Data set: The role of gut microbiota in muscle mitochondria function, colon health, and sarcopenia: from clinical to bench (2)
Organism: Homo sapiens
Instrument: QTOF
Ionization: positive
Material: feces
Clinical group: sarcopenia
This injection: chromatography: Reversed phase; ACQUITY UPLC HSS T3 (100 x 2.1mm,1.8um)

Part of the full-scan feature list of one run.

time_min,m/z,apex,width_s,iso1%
0.68,223.024,3.1e3,3,-
0.69,218.943,4.6e3,3,-
0.69,300.946,2.0e3,2,-
0.69,398.923,1.7e3,3,-
0.70,136.940,5.1e4,3,1
0.70,316.920,1.3e4,3,5
0.70,414.896,5.8e3,3,-
0.70,496.899,2.2e3,3,-
0.70,594.875,1.9e3,2,-
0.70,416.894,1.4e3,3,-
0.71,332.894,3.4e4,3,4
0.71,234.917,2.2e4,3,3
0.71,528.847,8.4e3,3,9
0.71,626.823,7.9e3,2,9
0.71,512.873,6.6e3,2,10
0.71,610.850,6.0e3,2,11
0.71,430.870,3.4e3,3,-
0.73,376.928,3.8e3,4,20
0.73,165.967,1.8e3,3,-
0.74,296.066,4.5e3,2,-
0.74,201.934,1.6e3,3,-
0.75,145.170,2.5e5,2,5
0.75,86.097,4.9e4,2,3
0.75,112.896,2.8e3,2,-
0.75,188.175,1.7e3,2,-
0.75,114.893,1.5e3,2,-
0.80,203.087,3.9e4,2,4
0.80,235.202,2.9e3,2,-
0.80,193.998,1.5e3,2,-
0.80,140.995,1.3e3,2,-
0.81,104.108,7.1e4,2,4
0.81,170.058,1.2e4,2,-
0.81,198.052,2.5e3,2,-
0.81,200.068,2.2e3,3,-
0.81,187.113,1.6e3,2,-
0.82,335.074,2.7e4,2,8
0.82,182.058,2.3e3,2,-
0.82,293.063,1.4e3,2,-
0.83,165.132,1.4e5,4,4
0.83,146.118,4.4e4,3,4
